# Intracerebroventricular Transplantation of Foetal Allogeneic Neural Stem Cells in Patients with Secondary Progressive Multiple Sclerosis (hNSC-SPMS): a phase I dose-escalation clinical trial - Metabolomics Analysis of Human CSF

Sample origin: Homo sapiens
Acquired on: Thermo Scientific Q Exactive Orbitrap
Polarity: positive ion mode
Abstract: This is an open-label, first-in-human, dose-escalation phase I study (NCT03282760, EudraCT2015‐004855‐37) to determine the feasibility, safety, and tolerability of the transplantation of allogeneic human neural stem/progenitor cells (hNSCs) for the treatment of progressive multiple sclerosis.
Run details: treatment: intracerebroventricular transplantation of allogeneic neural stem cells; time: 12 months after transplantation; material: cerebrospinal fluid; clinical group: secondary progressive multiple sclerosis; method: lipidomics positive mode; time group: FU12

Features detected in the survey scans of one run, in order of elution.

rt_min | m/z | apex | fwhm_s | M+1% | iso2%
1.61 | 248.9879 | 1.9e5 | 8 | - | -
1.61 | 397.2929 | 1.6e5 | 7 | - | -
1.61 | 544.3387 | 1.4e5 | 8 | - | -
1.61 | 461.2889 | 5.9e4 | 41 | - | -
1.61 | 269.2471 | 5.5e4 | 71 | - | -
1.61 | 279.2316 | 5.3e4 | 22 | - | -
1.63 | 373.2942 | 2.9e5 | 13 | 23 | -
1.63 | 435.0542 | 2.3e5 | 6 | - | -
1.63 | 426.1094 | 1.8e5 | 5 | - | -
1.63 | 361.0069 | 1.6e5 | 7 | - | -
1.63 | 415.0873 | 1.5e5 | 16 | - | -
1.63 | 473.0810 | 1.5e5 | 5 | - | -
1.63 | 382.0437 | 1.4e5 | 11 | - | -
1.63 | 431.3477 | 1.3e5 | 13 | - | -
1.63 | 533.1385 | 1.2e5 | 6 | - | -
1.63 | 265.2520 | 1.1e5 | 16 | - | -
1.63 | 489.0576 | 8.5e4 | 11 | - | -
1.63 | 383.0455 | 6.1e4 | 9 | - | -
1.65 | 449.0786 | 2.5e5 | 6 | 34 | -
1.65 | 390.3206 | 1.8e5 | 12 | - | -
1.65 | 448.1847 | 1.3e5 | 5 | - | -
1.65 | 339.2888 | 1.3e5 | 15 | - | -
1.65 | 471.0599 | 8.8e4 | 7 | - | -
1.65 | 262.1495 | 6.1e4 | 11 | - | -
1.65 | 269.2107 | 4.6e4 | 10 | - | -
1.67 | 589.3266 | 2.1e5 | 5 | - | -
1.67 | 531.2734 | 1.4e5 | 5 | - | -
1.67 | 167.0484 | 7.9e4 | 12 | - | -
1.67 | 403.2325 | 6.6e4 | 11 | - | -
1.67 | 670.2185 | 6.5e4 | 10 | - | -
1.69 | 262.9813 | 6.5e4 | 9 | - | -
1.71 | 524.3707 | 2.8e5 | 5 | - | -
1.71 | 387.3098 | 2.2e5 | 6 | - | -
1.71 | 265.1676 | 7.2e4 | 7 | - | -
1.71 | 279.1476 | 5.4e4 | 10 | - | -
1.71 | 241.0357 | 5.2e4 | 9 | - | -
1.71 | 222.0549 | 4.2e4 | 7 | - | -
1.73 | 635.1280 | 2.0e5 | 6 | 45 | 33
1.73 | 595.1360 | 1.4e5 | 7 | 50 | -
1.73 | 329.0065 | 8.2e4 | 11 | - | -
1.73 | 605.3212 | 6.2e4 | 5 | - | -
1.73 | 392.2870 | 6.1e4 | 42 | - | -
1.73 | 264.1717 | 5.6e4 | 14 | - | -
1.75 | 447.0996 | 1.9e5 | 10 | 38 | -
1.75 | 542.1026 | 9.9e4 | 9 | - | -
1.75 | 341.3050 | 6.5e4 | 9 | - | -
1.75 | 512.4151 | 4.2e4 | 7 | - | -
1.77 | 539.1283 | 1.3e5 | 4 | - | -
1.79 | 521.1173 | 2.6e5 | 11 | 53 | -
1.79 | 704.2112 | 1.2e5 | 46 | - | -
1.79 | 167.1541 | 4.9e4 | 14 | - | -
1.81 | 413.2749 | 2.8e5 | 4 | - | -
1.81 | 185.0821 | 2.2e5 | 92 | - | -
1.81 | 169.1697 | 7.5e4 | 35 | - | -
1.81 | 284.3308 | 5.6e4 | 5 | - | -
1.81 | 198.2043 | 4.9e4 | 17 | - | -
1.81 | 210.1202 | 3.5e4 | 12 | - | -
1.83 | 536.1654 | 3.0e5 | 6 | - | -
1.83 | 579.1008 | 2.5e5 | 6 | - | -
1.83 | 329.0353 | 1.5e5 | 10 | - | -
1.83 | 371.9032 | 1.1e5 | 5 | - | -
1.83 | 482.4041 | 8.8e4 | 18 | - | -
1.83 | 269.9773 | 8.5e4 | 9 | - | -
1.83 | 419.2619 | 7.9e4 | 33 | - | -
1.83 | 146.1537 | 5.3e4 | 6 | - | -
1.85 | 422.1333 | 2.0e5 | 10 | - | -
1.85 | 226.0461 | 1.7e5 | 6 | - | -
1.85 | 286.9887 | 9.2e4 | 7 | - | -
1.85 | 255.2316 | 6.2e4 | 17 | - | -
1.87 | 385.2429 | 2.1e5 | 9 | - | -
1.87 | 207.0267 | 1.9e5 | 10 | - | -
1.87 | 303.2526 | 1.4e5 | 9 | - | -
1.87 | 634.1503 | 8.9e4 | 10 | - | -
1.87 | 526.4311 | 7.0e4 | 32 | - | -
1.87 | 401.1664 | 6.3e4 | 12 | - | -
1.89 | 287.0966 | 2.9e5 | 11 | - | -
1.89 | 213.0783 | 2.5e5 | 9 | - | -
1.89 | 230.9804 | 2.4e5 | 6 | - | -
1.89 | 252.0347 | 2.0e5 | 10 | - | -
1.89 | 271.0656 | 1.7e5 | 7 | - | -
1.89 | 265.0184 | 1.7e5 | 12 | - | -
1.89 | 153.0208 | 1.5e5 | 6 | - | -
1.89 | 170.1175 | 1.4e5 | 188 | - | -
1.89 | 253.0165 | 1.4e5 | 6 | - | -
1.89 | 462.8579 | 1.4e5 | 7 | - | -
1.89 | 248.9877 | 1.4e5 | 12 | - | -
1.89 | 193.0501 | 1.2e5 | 7 | - | -
1.89 | 286.0089 | 1.2e5 | 9 | - | -
1.89 | 272.0472 | 1.0e5 | 9 | - | -
1.89 | 339.0927 | 9.7e4 | 11 | - | -
1.89 | 171.0313 | 8.9e4 | 6 | - | -
1.89 | 221.0847 | 6.0e4 | 14 | - | -
1.91 | 174.0400 | 3.0e5 | 7 | - | -
1.91 | 285.0268 | 2.7e5 | 7 | - | -
1.91 | 171.0137 | 2.6e5 | 6 | - | -
1.91 | 303.0545 | 2.5e5 | 9 | - | -
1.91 | 133.0133 | 2.5e5 | 10 | - | -
1.91 | 266.0867 | 2.3e5 | 12 | - | -
1.91 | 252.1480 | 2.1e5 | 13 | - | -
1.91 | 288.0787 | 2.1e5 | 12 | - | -
1.91 | 268.0887 | 1.9e5 | 12 | - | -
1.91 | 170.0341 | 1.9e5 | 7 | - | -
1.91 | 230.9980 | 1.8e5 | 10 | - | -
1.91 | 177.1251 | 1.8e5 | 7 | - | -
1.91 | 192.9798 | 1.7e5 | 11 | - | -
1.91 | 152.0235 | 1.7e5 | 9 | - | -
1.91 | 308.0255 | 1.6e5 | 13 | - | -
1.91 | 194.0298 | 1.6e5 | 5 | - | -
1.91 | 147.0624 | 1.5e5 | 15 | - | -
1.91 | 345.0671 | 1.5e5 | 12 | - | -
1.91 | 134.6393 | 1.5e5 | 9 | - | -
1.91 | 289.0761 | 1.5e5 | 15 | - | -
1.91 | 520.0493 | 1.4e5 | 6 | - | -
1.91 | 342.0174 | 1.4e5 | 12 | - | -
1.91 | 235.1176 | 1.3e5 | 10 | - | -
1.91 | 254.0140 | 1.3e5 | 5 | - | -
1.91 | 270.0682 | 1.2e5 | 13 | - | -
1.91 | 345.1013 | 1.1e5 | 9 | - | -
1.91 | 228.0387 | 1.1e5 | 10 | - | -
1.91 | 538.1973 | 1.0e5 | 6 | - | -
1.91 | 178.4755 | 9.9e4 | 7 | - | -
1.91 | 324.9858 | 9.6e4 | 15 | - | -
1.91 | 194.0704 | 8.7e4 | 9 | - | -
1.91 | 336.3258 | 6.8e4 | 9 | - | -
1.91 | 203.0763 | 5.4e4 | 47 | - | -
1.93 | 535.1992 | 1.8e5 | 4 | - | -
1.93 | 208.0399 | 1.3e5 | 9 | - | -
1.93 | 285.0443 | 1.3e5 | 12 | - | -
1.93 | 163.0606 | 1.0e5 | 6 | - | -
1.93 | 344.0870 | 9.6e4 | 12 | - | -
1.93 | 327.1469 | 9.1e4 | 28 | - | -
1.95 | 704.1872 | 3.0e5 | 5 | - | -
1.95 | 706.1903 | 1.9e5 | 5 | - | -
1.95 | 709.1479 | 1.5e5 | 6 | - | -
1.95 | 710.1477 | 1.5e5 | 4 | - | -
1.95 | 433.0837 | 1.1e5 | 12 | - | -
1.97 | 547.1180 | 2.5e5 | 6 | 36 | -
1.97 | 523.0688 | 2.1e5 | 5 | - | -
1.97 | 561.0966 | 2.1e5 | 9 | - | -
1.97 | 433.0471 | 1.6e5 | 5 | - | -
1.97 | 562.0997 | 1.5e5 | 6 | - | -
1.97 | 579.0718 | 1.3e5 | 6 | - | -
1.97 | 343.0135 | 1.1e5 | 16 | - | -
1.97 | 438.3789 | 9.7e4 | 12 | - | -
2.00 | 326.9651 | 2.3e5 | 7 | - | -
2.00 | 357.0492 | 2.1e5 | 12 | - | -
2.00 | 491.1251 | 2.1e5 | 6 | - | -
2.00 | 382.0436 | 2.0e5 | 11 | - | -
2.00 | 238.0782 | 2.0e5 | 10 | - | -
2.00 | 449.0963 | 1.8e5 | 5 | - | -
2.00 | 471.0598 | 1.6e5 | 5 | - | -
2.00 | 419.0850 | 1.2e5 | 7 | - | -
2.00 | 228.1956 | 9.7e4 | 97 | - | -
2.00 | 185.0856 | 7.1e4 | 15 | - | -
2.00 | 352.3196 | 5.4e4 | 16 | - | -
2.00 | 269.2107 | 5.4e4 | 18 | - | -
2.00 | 146.1538 | 5.0e4 | 7 | - | -
2.02 | 425.1094 | 2.8e5 | 6 | - | -
2.02 | 589.3275 | 2.6e5 | 7 | 41 | -
2.02 | 595.1366 | 1.7e5 | 10 | - | -
2.02 | 531.2743 | 1.6e5 | 7 | - | -
2.02 | 466.1041 | 1.5e5 | 5 | - | -
2.02 | 616.1210 | 1.0e5 | 7 | - | -
2.02 | 412.0931 | 6.4e4 | 10 | - | -
2.02 | 158.1173 | 4.9e4 | 5 | - | -
2.02 | 540.4469 | 4.6e4 | 9 | - | -
2.04 | 392.1095 | 1.0e5 | 7 | - | -
2.06 | 627.7622 | 1.4e5 | 4 | - | -
2.08 | 563.0894 | 1.7e5 | 6 | 39 | -
2.10 | 387.3098 | 2.6e5 | 9 | - | -
2.10 | 542.1021 | 1.0e5 | 11 | - | -
2.10 | 452.3940 | 6.4e4 | 6 | - | -
2.10 | 166.0514 | 4.4e4 | 6 | - | -
2.12 | 724.4079 | 2.0e5 | 7 | - | -
2.12 | 341.3053 | 8.3e4 | 12 | - | -
2.12 | 228.1593 | 7.8e4 | 143 | - | -
2.14 | 697.3606 | 1.7e5 | 7 | - | -
2.14 | 371.3025 | 1.7e5 | 16 | - | -
2.14 | 659.2874 | 1.6e5 | 10 | - | -
2.14 | 819.2355 | 1.5e5 | 5 | 67 | -
2.14 | 336.3259 | 1.0e5 | 7 | - | -
2.14 | 354.3354 | 7.2e4 | 12 | - | -
2.16 | 281.0424 | 2.7e5 | 15 | - | -
2.16 | 581.1142 | 2.7e5 | 12 | 54 | 36
2.16 | 553.8160 | 2.5e5 | 7 | - | -
2.16 | 551.1661 | 2.5e5 | 4 | - | -
2.16 | 267.9982 | 1.8e5 | 10 | - | -
2.16 | 612.2164 | 1.7e5 | 7 | 52 | -
2.16 | 268.9959 | 1.5e5 | 7 | - | -
2.16 | 619.1397 | 1.5e5 | 7 | - | -
2.16 | 597.1141 | 1.3e5 | 25 | - | -
2.16 | 594.0677 | 1.1e5 | 7 | - | -
2.16 | 653.0899 | 1.0e5 | 11 | - | -
2.16 | 339.0387 | 9.4e4 | 9 | - | -
2.16 | 370.3558 | 8.6e4 | 10 | - | -
2.16 | 269.9775 | 6.8e4 | 11 | - | -
2.16 | 269.0863 | 6.5e4 | 9 | - | -
2.16 | 148.0647 | 6.3e4 | 7 | - | -
2.18 | 536.1656 | 2.7e5 | 11 | - | -
2.18 | 563.1648 | 1.4e5 | 9 | - | -
